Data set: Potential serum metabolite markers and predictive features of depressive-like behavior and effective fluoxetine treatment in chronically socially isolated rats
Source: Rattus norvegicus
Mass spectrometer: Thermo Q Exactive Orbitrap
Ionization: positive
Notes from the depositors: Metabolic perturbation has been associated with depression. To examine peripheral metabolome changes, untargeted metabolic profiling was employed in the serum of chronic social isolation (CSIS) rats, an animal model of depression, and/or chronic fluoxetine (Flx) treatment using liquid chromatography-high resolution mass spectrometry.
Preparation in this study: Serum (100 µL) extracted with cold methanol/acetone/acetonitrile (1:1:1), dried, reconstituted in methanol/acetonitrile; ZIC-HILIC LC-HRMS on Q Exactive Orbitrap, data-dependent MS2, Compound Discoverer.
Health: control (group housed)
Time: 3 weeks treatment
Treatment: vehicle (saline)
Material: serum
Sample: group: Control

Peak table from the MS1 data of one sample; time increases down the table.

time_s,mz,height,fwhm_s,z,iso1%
1037,238.1088,4.1e4,129,-,-
1037,729.8498,3.5e4,13,-,-
1037,82.0526,3.1e4,63,-,-
1037,139.0864,3.0e4,33,-,-
1037,256.1749,2.8e4,70,-,-
1037,210.1122,2.6e4,23,-,-
1037,345.1473,2.6e4,20,-,-
1037,210.0572,2.5e4,232,-,-
1037,129.1044,2.4e4,179,-,-
1037,171.0762,2.1e4,60,-,-
1041,90.0548,1.5e6,27,-,-
1041,162.0758,1.7e5,96,-,-
1041,211.1411,8.7e4,13,-,-
1041,180.0863,7.5e4,109,-,-
1041,159.1126,3.6e4,37,-,-
1041,164.0916,3.5e4,60,-,-
1041,201.0720,3.3e4,20,-,-
1041,169.0970,2.9e4,23,-,-
1041,92.1101,2.8e4,123,-,-
1041,166.1224,2.8e4,43,-,-
1041,165.1118,2.4e4,90,-,-
1041,333.1207,2.3e4,17,-,-
1041,177.0463,2.1e4,139,-,-
1041,238.0270,2.0e4,40,-,-
1041,167.9983,2.0e4,162,-,-
1044,244.1286,8.5e5,13,1,9
1044,128.0704,7.5e5,37,1,7
1044,76.0393,2.3e5,214,-,-
1044,256.2993,1.0e5,340,-,-
1044,142.1225,5.5e4,215,-,-
1044,144.0806,3.7e4,73,-,-
1044,255.0032,3.7e4,27,-,-
1044,154.0496,3.5e4,73,-,-
1044,133.0316,3.1e4,106,-,-
1044,154.0860,2.7e4,205,-,-
1044,94.0619,2.6e4,53,-,-
1044,83.0441,2.5e4,50,-,-
1044,87.0997,2.3e4,80,-,-
1044,135.0874,2.0e4,76,-,-
1047,114.0660,6.9e5,50,-,-
1047,153.1132,2.9e5,13,-,-
1047,146.0809,2.6e5,109,-,-
1047,153.0656,6.2e4,152,-,-
1047,157.0970,4.8e4,40,-,-
1047,141.0656,3.3e4,179,-,-
1047,136.0867,3.3e4,13,-,-
1051,144.9819,7.1e5,56,-,-
1051,150.0581,1.3e5,149,-,-
1051,213.0978,4.6e4,13,-,-
1051,158.0809,2.5e4,182,-,-
1054,195.1602,9.9e4,20,-,-
1054,112.0993,3.1e4,20,-,-
1054,106.0861,2.5e4,175,-,-
1061,83.0723,2.4e4,80,-,-
1061,235.0894,2.1e4,90,-,-
1064,132.1017,1.3e6,73,-,-
1064,104.1068,1.1e6,23,-,-
1064,64.0159,8.0e5,60,-,-
1064,114.0660,6.0e5,93,-,-
1064,60.0558,3.6e5,185,-,-
1064,163.1075,2.1e5,13,-,-
1064,145.0970,3.8e4,43,-,-
1064,136.0480,2.3e4,126,-,-
1064,166.0974,2.1e4,27,-,-
1064,257.3028,2.1e4,215,-,-
1067,105.0422,7.7e5,56,-,-
1067,83.0576,3.7e5,13,-,-
1067,170.1649,2.3e5,17,-,-
1067,148.0966,3.6e4,202,-,-
1074,151.6253,5.3e5,17,2,18
1074,100.0784,2.5e4,60,-,-
1077,189.1343,2.9e5,13,-,-
1077,122.5470,2.7e4,50,-,-
1080,295.1494,1.2e5,23,1,18
1080,145.1333,2.6e4,17,-,-
1084,146.1650,1.4e6,73,-,-
1087,331.1466,5.7e5,13,1,13
1087,291.1542,3.8e5,13,-,-
1087,232.1399,3.3e5,13,-,-
1087,353.1285,1.4e5,17,-,-
1087,276.1659,7.5e4,13,-,-
1087,233.0868,2.6e4,13,-,-
1087,147.0842,2.1e4,103,-,-
1090,273.1437,6.6e4,13,-,-
1090,189.0730,6.3e4,63,-,-
1090,238.0888,5.0e4,33,-,-
1090,240.1055,5.0e4,23,-,-
1090,138.0660,2.3e4,126,-,-
1090,89.0595,2.1e4,149,-,-
1094,139.0976,5.6e5,17,1,7
1094,122.0711,5.0e4,27,-,-
1094,153.0325,2.8e4,205,-,-
1097,102.0337,2.0e4,70,-,-
1104,64.0159,8.1e5,13,-,-
1104,208.0601,6.5e4,529,-,-
1104,250.1771,5.8e4,129,-,-
1104,226.0117,3.1e4,222,-,-
1104,215.1250,3.0e4,222,-,-
1104,151.0863,2.8e4,401,-,-
1104,82.9448,2.6e4,152,-,-
